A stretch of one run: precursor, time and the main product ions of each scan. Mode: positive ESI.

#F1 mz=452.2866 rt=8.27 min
[111.114,97]
[115.953,92]
[125.055,69]
[135.044,89]
[151.140,67]
[158.963,70]
[169.013,98]
[173.038,81]
[181.081,77]
[191.109,75]
[229.000,83]
[245.224,94]
[279.152,86]
[295.077,72]
[295.115,77]
[301.222,72]
[312.151,72]
[312.249,69]
[339.207,72]
[377.265,89]
[383.310,86]
[395.284,69]
[407.231,92]
[413.310,95]
[435.360,100]
[441.071,97]
[449.352,98]
[450.307,83]

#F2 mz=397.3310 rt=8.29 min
[95.086,22]
[105.071,34]
[107.084,31]
[109.103,32]
[111.117,24]
[119.081,41]
[121.103,36]
[123.116,44]
[133.101,34]
[135.118,39]
[137.133,20]
[145.099,48]
[157.100,25]
[158.100,21]
[159.116,85]
[161.132,100]
[173.134,39]
[175.145,20]
[184.071,21]
[185.131,34]
[187.145,22]
[189.162,33]
[197.134,20]
[200.145,26]
[201.163,32]
[205.186,24]
[255.211,26]
[379.334,30]

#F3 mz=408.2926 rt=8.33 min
[81.019,13]
[95.038,17]
[99.086,16]
[108.046,15]
[122.060,18]
[123.067,16]
[135.076,14]
[136.074,20]
[137.081,22]
[137.133,14]
[149.131,14]
[159.118,17]
[164.102,34]
[165.109,17]
[171.116,16]
[178.115,28]
[192.137,23]
[206.150,35]
[213.163,13]
[250.177,100]
[251.176,20]
[253.157,13]
[271.092,13]
[281.181,18]
[295.150,14]
[327.133,16]
[349.195,14]
[359.248,14]

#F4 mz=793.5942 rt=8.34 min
[184.070,22]
[200.956,14]
[220.163,26]
[221.174,100]
[222.177,25]
[243.936,11]
[249.168,11]
[250.177,52]
[266.172,38]
[267.174,19]
[279.093,13]
[301.212,11]
[320.252,12]
[362.301,13]
[404.913,12]
[407.697,12]
[408.307,14]
[411.306,12]
[419.312,13]
[432.144,12]
[439.285,12]
[453.340,12]
[467.310,16]
[473.388,13]
[635.488,11]
[638.386,13]
[679.387,13]
[790.550,19]

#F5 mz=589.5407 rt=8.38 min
[109.101,7]
[142.092,9]
[158.995,6]
[183.063,7]
[184.069,10]
[249.085,7]
[289.156,8]
[299.087,6]
[303.218,7]
[305.113,7]
[305.237,7]
[306.274,100]
[307.277,28]
[308.285,9]
[313.266,6]
[330.192,8]
[336.244,8]
[341.303,7]
[349.295,7]
[389.288,6]
[418.789,7]
[492.348,7]
[529.343,11]
[530.374,8]
[545.295,8]
[554.835,7]
[571.250,7]
[579.365,6]

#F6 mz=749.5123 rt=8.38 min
[184.072,75]
[200.141,24]
[232.067,21]
[233.038,22]
[237.108,21]
[242.117,20]
[245.236,21]
[310.311,21]
[321.238,22]
[343.220,100]
[344.225,21]
[387.245,25]
[393.189,30]
[397.360,22]
[401.244,20]
[429.239,23]
[437.338,22]
[447.287,21]
[451.333,27]
[453.337,27]
[463.278,24]
[467.310,34]
[542.807,20]
[591.460,20]
[602.435,21]
[746.481,24]
[746.600,31]
[747.422,28]

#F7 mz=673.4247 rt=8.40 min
[105.071,75]
[137.061,77]
[157.104,70]
[160.046,61]
[167.070,59]
[184.074,75]
[195.102,80]
[236.037,89]
[239.237,60]
[267.264,57]
[286.071,67]
[313.161,63]
[318.224,62]
[336.926,60]
[415.238,60]
[430.184,75]
[437.284,57]
[515.375,59]
[518.497,60]
[556.417,64]
[575.406,60]
[587.002,60]
[607.511,59]
[608.409,59]
[625.289,59]
[653.376,65]
[670.551,100]
[671.457,72]

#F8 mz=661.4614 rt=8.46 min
[150.029,37]
[169.132,34]
[179.113,30]
[181.156,33]
[184.069,31]
[192.084,44]
[221.092,35]
[226.948,45]
[226.972,36]
[282.939,35]
[301.205,29]
[305.229,53]
[305.262,52]
[337.081,37]
[351.042,32]
[375.319,33]
[381.296,100]
[407.199,33]
[418.782,30]
[462.252,32]
[465.239,31]
[480.803,34]
[517.357,31]
[517.479,35]
[519.332,34]
[624.384,33]
[659.271,35]
[659.437,31]

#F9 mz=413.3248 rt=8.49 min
[107.083,61]
[109.101,70]
[119.087,67]
[125.059,78]
[133.101,76]
[147.118,81]
[149.095,55]
[149.133,100]
[157.101,54]
[159.115,70]
[160.117,53]
[163.111,55]
[173.095,78]
[173.129,62]
[175.112,61]
[175.147,53]
[185.130,48]
[189.164,46]
[191.104,76]
[201.121,81]
[211.150,49]
[241.194,47]
[269.190,60]
[281.216,47]
[297.219,46]
[311.236,63]
[395.330,56]
[396.333,95]

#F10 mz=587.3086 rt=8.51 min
[104.102,4]
[105.012,5]
[138.097,5]
[149.135,6]
[191.103,5]
[246.287,5]
[259.163,5]
[299.094,5]
[309.109,5]
[321.090,4]
[335.292,5]
[357.201,5]
[384.348,5]
[405.100,5]
[416.674,5]
[425.351,5]
[443.242,5]
[461.275,5]
[463.222,5]
[467.382,10]
[468.386,5]
[471.262,6]
[489.354,20]
[490.353,11]
[492.325,5]
[530.410,5]
[549.471,4]
[585.394,100]

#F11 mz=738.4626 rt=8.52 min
[163.145,8]
[176.010,8]
[177.200,8]
[184.074,16]
[186.077,9]
[249.110,8]
[260.196,8]
[267.264,8]
[269.209,36]
[270.216,8]
[287.226,7]
[294.937,7]
[300.215,18]
[323.193,9]
[324.245,8]
[335.107,8]
[341.308,18]
[350.188,8]
[351.049,8]
[354.298,7]
[471.190,8]
[478.331,8]
[527.747,8]
[553.481,100]
[554.483,50]
[555.483,14]
[556.494,11]
[572.840,8]

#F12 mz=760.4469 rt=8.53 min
[118.091,10]
[155.013,12]
[184.077,24]
[199.058,12]
[207.997,100]
[208.998,13]
[222.122,11]
[226.945,20]
[249.144,11]
[265.971,11]
[289.067,11]
[336.922,13]
[340.286,10]
[348.273,10]
[349.232,13]
[357.116,11]
[404.264,12]
[419.356,12]
[420.902,12]
[430.920,11]
[467.292,12]
[553.496,21]
[575.464,22]
[629.380,11]
[664.400,10]
[673.447,13]
[674.487,12]
[760.446,19]

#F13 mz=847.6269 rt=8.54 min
[177.124,17]
[184.073,89]
[187.152,18]
[226.949,22]
[270.970,18]
[313.278,16]
[333.230,17]
[351.184,15]
[372.906,15]
[403.093,14]
[418.330,16]
[429.327,20]
[435.322,100]
[436.329,81]
[437.276,16]
[438.330,23]
[441.316,14]
[453.331,42]
[454.331,25]
[457.285,14]
[465.290,26]
[466.381,15]
[476.343,15]
[562.396,14]
[600.372,17]
[667.524,15]
[693.444,16]
[747.499,14]

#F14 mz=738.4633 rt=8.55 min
[99.114,9]
[135.000,8]
[163.125,9]
[177.158,8]
[184.075,13]
[195.174,20]
[221.115,8]
[239.246,10]
[244.978,8]
[267.079,9]
[270.211,22]
[278.073,9]
[283.116,10]
[287.221,10]
[288.916,8]
[300.210,13]
[327.115,11]
[349.188,8]
[365.130,8]
[460.362,8]
[502.366,8]
[509.304,9]
[553.482,100]
[554.333,8]
[554.487,22]
[555.494,16]
[563.345,9]
[734.945,8]

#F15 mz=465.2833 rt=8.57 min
[121.064,35]
[129.091,41]
[135.078,41]
[139.075,44]
[157.099,35]
[164.077,42]
[165.055,36]
[165.090,35]
[167.068,35]
[173.136,44]
[177.088,100]
[181.084,41]
[182.090,42]
[201.167,37]
[273.179,44]
[277.174,37]
[291.146,35]
[295.067,35]
[320.230,36]
[337.173,41]
[357.239,59]
[359.237,47]
[403.301,40]
[417.372,45]
[425.337,51]
[441.301,42]
[447.302,41]
[463.343,41]

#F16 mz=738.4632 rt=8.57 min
[140.111,16]
[158.963,32]
[177.110,23]
[184.073,27]
[212.068,17]
[227.122,16]
[265.949,17]
[269.211,18]
[270.206,17]
[298.004,15]
[300.214,36]
[311.083,16]
[315.281,16]
[327.220,15]
[342.360,16]
[362.935,17]
[373.302,15]
[380.170,16]
[419.328,18]
[428.317,15]
[452.353,17]
[493.316,17]
[501.354,17]
[553.481,100]
[554.485,41]
[555.489,21]
[717.494,18]
[736.435,16]

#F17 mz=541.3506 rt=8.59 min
[123.045,57]
[125.062,35]
[127.142,35]
[151.071,38]
[155.065,48]
[179.019,41]
[200.948,100]
[213.124,56]
[243.143,41]
[255.120,38]
[257.235,38]
[259.131,35]
[261.115,48]
[265.115,43]
[269.197,36]
[271.088,52]
[283.119,35]
[301.211,38]
[305.245,45]
[313.273,40]
[399.286,45]
[404.324,35]
[407.263,44]
[441.351,35]
[480.296,39]
[499.332,35]
[530.282,37]
[538.383,38]

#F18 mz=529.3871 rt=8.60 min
[104.104,73]
[145.054,76]
[150.126,79]
[158.995,69]
[175.079,89]
[176.991,80]
[184.071,93]
[213.113,86]
[221.133,69]
[237.114,73]
[274.196,69]
[277.170,76]
[303.155,83]
[336.259,60]
[358.226,57]
[381.280,76]
[392.321,69]
[439.284,66]
[440.858,61]
[441.263,89]
[445.286,77]
[454.212,76]
[473.287,63]
[473.378,64]
[494.262,100]
[523.567,71]
[526.380,61]
[527.326,79]

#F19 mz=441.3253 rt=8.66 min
[95.088,66]
[119.083,73]
[122.106,53]
[133.101,44]
[139.039,56]
[159.115,56]
[161.095,52]
[173.128,100]
[175.108,50]
[182.130,61]
[183.068,42]
[190.166,71]
[201.161,49]
[211.148,42]
[227.139,56]
[231.206,42]
[240.183,47]
[273.179,68]
[287.115,49]
[295.128,81]
[295.234,42]
[311.199,44]
[323.282,57]
[331.097,68]
[341.296,54]
[350.169,42]
[351.220,47]
[359.206,47]

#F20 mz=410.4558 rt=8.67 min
[95.087,86]
[98.979,36]
[104.106,40]
[107.082,48]
[111.083,36]
[117.069,51]
[119.086,36]
[121.065,47]
[135.120,38]
[145.099,100]
[149.132,45]
[159.113,48]
[160.124,46]
[161.128,43]
[183.119,39]
[188.116,45]
[189.089,40]
[202.142,58]
[209.102,50]
[209.134,36]
[211.139,42]
[244.175,70]
[251.178,56]
[283.196,38]
[293.207,39]
[297.221,36]
[352.299,36]
[408.070,39]

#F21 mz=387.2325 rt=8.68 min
[119.084,72]
[121.102,69]
[125.024,65]
[131.094,57]
[135.114,61]
[146.106,53]
[148.123,71]
[149.087,53]
[149.143,53]
[159.117,100]
[160.112,51]
[162.133,66]
[162.998,56]
[163.110,66]
[171.108,57]
[173.138,55]
[175.148,51]
[187.148,51]
[202.140,60]
[202.168,54]
[203.185,60]
[213.165,56]
[214.169,54]
[255.206,52]
[257.229,61]
[326.299,58]
[370.316,53]
[385.236,56]

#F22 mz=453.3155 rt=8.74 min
[97.097,56]
[104.990,82]
[109.062,46]
[119.081,83]
[123.078,70]
[134.104,56]
[139.074,77]
[161.100,68]
[167.065,86]
[169.116,46]
[226.953,100]
[231.206,77]
[250.160,83]
[295.238,83]
[305.144,46]
[310.339,54]
[387.238,56]
[388.232,55]
[416.293,63]
[417.280,59]
[432.081,75]
[433.331,45]
[450.327,44]
[451.210,54]
[451.302,51]
[451.358,69]

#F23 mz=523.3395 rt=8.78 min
[142.068,21]
[145.882,19]
[146.069,19]
[147.117,17]
[151.071,23]
[183.059,45]
[184.074,20]
[193.048,18]
[197.120,22]
[209.082,17]
[239.076,17]
[241.093,19]
[285.293,17]
[305.206,18]
[341.291,16]
[341.312,38]
[422.311,21]
[452.246,17]
[453.334,100]
[454.332,28]
[454.390,17]
[472.356,21]
[475.319,18]
[481.362,33]
[482.365,16]
[483.411,26]
[485.311,20]
[499.327,21]

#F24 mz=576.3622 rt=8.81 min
[127.075,41]
[145.080,69]
[172.093,53]
[174.098,49]
[235.130,48]
[268.313,61]
[292.213,42]
[295.218,44]
[398.249,39]
[437.318,57]
[439.255,45]
[440.248,42]
[441.253,41]
[441.360,51]
[473.318,38]
[476.310,45]
[477.305,42]
[500.383,47]
[508.343,45]
[511.362,45]
[530.384,43]
[539.373,51]
[540.862,61]
[573.331,44]
[573.387,100]
[573.428,45]
[574.373,53]
[574.671,50]

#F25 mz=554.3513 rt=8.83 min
[89.062,80]
[125.934,77]
[158.966,100]
[177.111,75]
[216.931,94]
[250.196,72]
[262.240,67]
[271.125,75]
[280.158,74]
[311.147,93]
[320.260,77]
[349.274,78]
[363.274,93]
[367.172,68]
[369.070,94]
[402.252,70]
[404.919,86]
[406.345,67]
[417.290,71]
[423.318,100]
[427.330,78]
[441.324,87]
[487.328,80]
[505.239,72]
[508.780,77]
[509.575,87]
[523.301,81]
[552.286,87]

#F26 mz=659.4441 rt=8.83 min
[126.028,54]
[184.080,69]
[195.056,52]
[216.923,56]
[217.077,47]
[233.221,56]
[242.190,56]
[256.092,49]
[262.143,52]
[262.251,96]
[263.091,55]
[296.257,64]
[341.307,49]
[345.247,50]
[351.174,52]
[363.285,49]
[373.211,49]
[375.217,64]
[460.351,48]
[503.385,46]
[517.479,60]
[534.481,86]
[535.490,46]
[536.475,54]
[589.307,52]
[656.432,100]
[656.489,49]
[657.432,57]

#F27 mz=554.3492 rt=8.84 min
[128.080,75]
[133.083,88]
[158.965,82]
[166.092,99]
[184.075,72]
[210.117,75]
[226.950,82]
[231.132,82]
[236.913,63]
[264.287,72]
[265.962,82]
[271.158,59]
[281.178,59]
[285.937,62]
[301.202,57]
[402.267,70]
[417.233,59]
[441.290,80]
[476.398,58]
[485.165,66]
[500.371,61]
[519.365,68]
[549.689,83]
[550.548,67]
[551.350,100]
[551.410,86]
[552.357,84]
[552.436,58]

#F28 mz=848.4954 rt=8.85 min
[184.076,38]
[200.959,15]
[251.176,14]
[254.137,14]
[265.956,14]
[285.134,14]
[287.207,15]
[291.225,15]
[305.209,20]
[306.225,16]
[341.306,26]
[392.246,18]
[393.250,17]
[401.346,13]
[420.810,13]
[437.893,15]
[503.295,15]
[506.399,15]
[645.507,100]
[646.506,37]
[647.515,18]
[648.508,19]
[663.523,44]
[664.528,35]
[830.499,16]
[830.543,15]
[846.608,14]
[848.493,17]

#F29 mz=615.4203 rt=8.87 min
[123.042,56]
[131.082,61]
[158.963,59]
[169.047,55]
[175.103,48]
[204.071,52]
[205.087,100]
[213.101,44]
[223.123,50]
[226.948,64]
[248.134,44]
[265.102,43]
[265.173,54]
[307.185,50]
[315.189,53]
[354.177,44]
[363.675,47]
[391.778,49]
[412.893,44]
[478.314,50]
[480.338,45]
[487.301,52]
[497.378,55]
[519.364,47]
[528.337,49]
[581.355,52]
[612.432,55]
[613.377,49]

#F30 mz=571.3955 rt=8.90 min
[158.960,73]
[174.932,77]
[176.993,87]
[186.102,73]
[197.973,70]
[232.085,72]
[243.138,61]
[249.129,70]
[261.099,62]
[309.068,58]
[314.268,66]
[335.220,64]
[375.227,70]
[433.257,84]
[445.270,100]
[446.282,77]
[463.378,59]
[469.356,61]
[501.331,70]
[529.262,95]
[539.354,76]
[552.369,59]
[556.643,64]
[557.390,70]
[568.391,59]
[569.321,74]
[569.418,68]
[569.882,65]

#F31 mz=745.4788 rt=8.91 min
[90.977,21]
[125.002,17]
[135.009,20]
[184.071,100]
[185.077,19]
[186.078,22]
[200.954,55]
[207.064,17]
[224.138,22]
[239.142,18]
[280.021,23]
[290.929,19]
[336.938,27]
[351.150,23]
[359.286,20]
[362.926,22]
[404.920,50]
[405.298,19]
[455.295,17]
[465.239,21]
[468.387,22]
[471.260,17]
[557.028,19]
[575.373,21]
[615.421,17]
[644.419,19]
[655.475,21]
[707.386,18]

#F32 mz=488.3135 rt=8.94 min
[157.099,37]
[158.964,42]
[187.789,67]
[188.089,38]
[192.060,37]
[200.952,50]
[206.115,39]
[209.120,52]
[210.117,72]
[212.071,47]
[216.930,43]
[226.946,44]
[323.236,61]
[343.149,39]
[406.669,42]
[414.083,43]
[419.251,39]
[429.310,37]
[431.300,37]
[445.329,45]
[446.493,44]
[446.846,61]
[447.314,100]
[448.497,44]
[449.332,38]
[453.348,35]
[486.330,37]
[486.508,49]

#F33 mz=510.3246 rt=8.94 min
[104.107,100]
[105.067,43]
[131.086,43]
[157.104,48]
[166.089,39]
[179.105,41]
[184.072,39]
[195.094,41]
[231.095,47]
[235.992,48]
[253.160,50]
[271.108,37]
[281.164,46]
[441.189,36]
[441.318,61]
[453.330,89]
[463.321,52]
[466.326,36]
[467.347,63]
[468.387,36]
[496.150,65]
[497.454,40]
[507.335,53]
[507.384,42]
[508.289,53]
[508.368,90]
[508.451,62]
[508.779,68]

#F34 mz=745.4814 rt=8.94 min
[150.126,30]
[158.963,24]
[183.114,26]
[184.073,100]
[200.950,88]
[261.035,27]
[268.934,25]
[294.941,26]
[299.143,27]
[318.236,27]
[336.924,58]
[348.322,26]
[361.277,26]
[377.231,30]
[404.922,30]
[454.247,25]
[483.246,30]
[491.329,25]
[495.321,25]
[517.334,26]
[519.310,32]
[529.372,34]
[540.335,30]
[563.619,25]
[647.495,28]
[662.407,26]
[743.411,25]
[743.580,28]

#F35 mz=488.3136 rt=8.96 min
[97.099,88]
[165.088,88]
[200.133,71]
[218.922,71]
[229.129,63]
[243.125,63]
[245.134,88]
[249.148,68]
[269.139,93]
[286.280,72]
[291.108,78]
[293.149,68]
[301.141,75]
[302.246,75]
[326.198,69]
[353.926,100]
[354.136,69]
[387.171,93]
[411.209,72]
[437.314,74]
[450.297,79]
[451.307,68]
[452.827,81]
[467.813,87]
[471.341,63]
[485.159,63]
[485.370,71]
[486.343,71]

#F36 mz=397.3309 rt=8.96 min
[98.106,25]
[107.083,18]
[131.086,21]
[135.110,21]
[141.067,18]
[143.089,19]
[147.121,26]
[155.088,18]
[157.101,38]
[159.116,24]
[169.102,27]
[171.115,41]
[173.131,53]
[183.116,29]
[185.134,18]
[197.131,28]
[199.147,45]
[200.149,23]
[209.128,24]
[211.148,100]
[213.164,42]
[225.161,35]
[229.155,20]
[239.174,46]
[253.184,18]
[255.207,22]
[377.323,19]
[379.337,36]

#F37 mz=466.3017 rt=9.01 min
[121.101,51]
[137.131,72]
[175.954,49]
[177.099,51]
[221.126,42]
[265.964,47]
[270.305,57]
[295.309,51]
[329.237,52]
[330.243,100]
[331.122,48]
[347.051,52]
[353.667,62]
[357.819,42]
[377.295,59]
[380.930,46]
[396.284,42]
[426.341,51]
[441.325,44]
[443.364,57]
[445.327,43]
[447.303,63]
[448.331,42]
[458.655,54]
[461.168,60]
[463.278,68]
[464.339,66]
[464.452,44]

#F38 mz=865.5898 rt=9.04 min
[166.117,22]
[184.073,54]
[216.927,31]
[226.951,31]
[227.082,22]
[301.218,21]
[313.268,41]
[436.041,22]
[441.291,22]
[441.333,100]
[442.338,85]
[443.350,43]
[445.328,29]
[446.331,24]
[447.301,52]
[449.318,21]
[450.311,31]
[451.294,21]
[461.344,22]
[527.194,22]
[585.513,22]
[586.341,21]
[646.486,21]
[670.457,27]
[794.568,22]
[796.591,24]
[862.570,35]
[863.425,24]

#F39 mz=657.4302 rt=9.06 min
[111.077,40]
[155.008,35]
[172.134,32]
[178.128,36]
[184.077,35]
[191.101,41]
[215.052,32]
[237.179,37]
[265.113,34]
[265.955,36]
[337.242,32]
[361.272,36]
[376.291,31]
[399.249,57]
[407.134,32]
[417.162,35]
[473.322,35]
[489.341,37]
[522.356,32]
[549.439,32]
[555.375,33]
[559.372,37]
[565.235,35]
[569.525,46]
[624.398,41]
[655.385,92]
[655.467,100]
[655.487,86]

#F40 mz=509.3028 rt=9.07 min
[90.978,15]
[129.988,15]
[158.965,12]
[195.094,13]
[202.100,13]
[209.079,15]
[221.189,16]
[237.127,16]
[242.176,13]
[247.102,15]
[251.112,14]
[313.273,14]
[314.282,16]
[371.243,13]
[378.119,11]
[399.238,13]
[412.840,12]
[422.304,16]
[439.267,12]
[441.171,13]
[441.336,100]
[442.340,22]
[443.351,27]
[451.311,13]
[463.334,14]
[466.348,16]
[467.343,15]
[507.366,49]

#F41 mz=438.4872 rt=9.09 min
[105.063,74]
[111.049,72]
[128.064,82]
[135.041,82]
[145.966,90]
[150.065,90]
[151.074,100]
[173.107,80]
[174.995,54]
[186.232,77]
[213.075,43]
[215.256,64]
[242.288,84]
[243.277,67]
[255.896,79]
[271.311,61]
[307.244,41]
[313.164,70]
[325.203,38]
[327.763,92]
[371.163,66]
[395.315,56]
[405.293,70]
[419.229,66]
[431.799,36]
[434.249,36]

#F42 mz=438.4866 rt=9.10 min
[98.061,45]
[99.078,60]
[107.043,52]
[135.081,51]
[137.061,40]
[156.994,45]
[161.133,44]
[179.102,39]
[184.207,42]
[187.220,72]
[214.246,92]
[221.115,48]
[223.019,43]
[242.286,100]
[251.115,53]
[252.122,49]
[259.036,59]
[268.287,52]
[270.306,48]
[308.285,67]
[315.122,35]
[341.311,37]
[371.221,48]
[376.238,71]
[435.339,50]
[435.701,37]
[436.345,45]
[436.511,35]

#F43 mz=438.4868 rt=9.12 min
[153.087,45]
[157.081,50]
[157.103,49]
[181.086,39]
[184.209,57]
[186.217,54]
[214.248,100]
[227.145,58]
[242.283,89]
[243.283,38]
[268.301,62]
[270.315,61]
[279.195,40]
[281.130,55]
[296.765,54]
[300.048,43]
[305.231,61]
[306.194,36]
[306.327,55]
[309.204,33]
[368.135,38]
[382.337,63]
[383.318,45]
[389.158,42]
[391.265,40]
[435.516,46]
[436.119,36]
[436.191,40]

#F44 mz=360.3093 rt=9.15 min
[104.969,38]
[158.966,100]
[160.124,15]
[163.137,36]
[179.923,17]
[226.959,35]
[230.067,29]
[242.244,12]
[256.259,26]
[290.124,24]
[358.429,35]

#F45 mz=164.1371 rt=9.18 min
[106.061,6]
[107.072,10]
[108.083,11]
[115.057,8]
[119.073,9]
[120.083,37]
[121.087,10]
[122.086,11]
[134.096,58]
[135.105,100]
[135.987,4]
[136.110,22]
[147.099,11]
[147.836,7]
[148.114,13]
[149.115,17]
[150.124,13]
[164.141,20]

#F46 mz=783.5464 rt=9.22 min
[393.296,100]
[394.298,29]
[395.302,3]
[413.265,60]
[414.267,18]
[415.271,3]

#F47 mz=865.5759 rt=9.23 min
[184.071,14]
[242.935,6]
[299.858,7]
[311.110,6]
[345.207,5]
[387.326,6]
[391.307,6]
[393.295,100]
[394.298,35]
[395.306,14]
[396.208,6]
[413.269,5]
[471.918,7]
[475.386,5]
[476.343,6]
[494.296,7]
[495.128,6]
[495.298,84]
[496.204,7]
[496.299,66]
[496.364,5]
[497.296,9]
[513.288,5]
[513.333,6]
[527.329,6]
[639.444,5]
[713.870,5]
[822.470,6]

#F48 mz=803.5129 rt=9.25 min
[129.987,7]
[158.962,6]
[159.105,6]
[184.072,10]
[185.074,8]
[284.050,7]
[284.097,6]
[301.145,7]
[336.912,11]
[341.295,8]
[355.304,6]
[393.294,9]
[409.262,6]
[413.263,100]
[414.282,27]
[415.285,10]
[430.914,6]
[449.216,6]
[467.240,7]
[488.336,8]
[511.284,7]
[532.374,6]
[556.899,7]
[651.362,6]
[665.445,6]
[701.403,6]
[801.507,6]
[801.559,8]

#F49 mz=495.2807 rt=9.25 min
[141.092,15]
[158.962,31]
[158.981,18]
[184.076,13]
[188.080,15]
[203.099,12]
[209.079,11]
[226.950,44]
[233.110,15]
[251.133,15]
[267.049,15]
[283.079,15]
[305.237,11]
[325.155,19]
[365.212,14]
[418.292,13]
[429.281,11]
[433.301,10]
[433.479,12]
[435.315,18]
[455.349,100]
[456.134,13]
[456.348,43]
[456.381,24]
[456.436,12]
[486.394,11]
[493.305,21]
[493.345,12]

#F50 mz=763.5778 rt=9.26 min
[125.001,8]
[184.072,61]
[185.066,10]
[226.938,8]
[226.965,9]
[242.923,8]
[248.052,7]
[250.082,9]
[251.117,9]
[265.953,9]
[289.134,8]
[307.208,8]
[361.075,9]
[362.921,8]
[393.294,100]
[394.296,30]
[397.287,8]
[413.267,15]
[438.497,8]
[472.908,8]
[532.874,8]
[540.870,9]
[590.390,10]
[665.522,8]
[696.416,8]
[747.469,8]
[760.586,11]
[761.503,9]

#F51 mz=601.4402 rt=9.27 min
[108.085,29]
[132.980,35]
[135.083,42]
[158.961,36]
[166.079,37]
[176.066,43]
[190.925,29]
[200.959,42]
[218.913,32]
[230.122,32]
[247.095,37]
[277.101,33]
[277.191,43]
[288.226,100]
[289.238,42]
[292.295,27]
[297.177,29]
[362.261,31]
[403.285,32]
[443.252,35]
[445.299,30]
[455.351,32]
[505.372,39]
[505.404,38]
[510.369,32]
[534.388,35]
[535.381,49]
[542.358,40]

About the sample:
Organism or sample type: Acropora yongei
Acquired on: maXis
Preparation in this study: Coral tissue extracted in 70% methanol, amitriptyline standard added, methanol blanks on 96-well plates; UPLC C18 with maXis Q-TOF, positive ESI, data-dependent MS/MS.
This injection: material: coral tissue extract; method: C18 UPLC, positive ESI, maXis Q-TOF; extract: 70% methanol
Project: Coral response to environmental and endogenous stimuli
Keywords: coral, bleaching, growth, ontogeny
Accession: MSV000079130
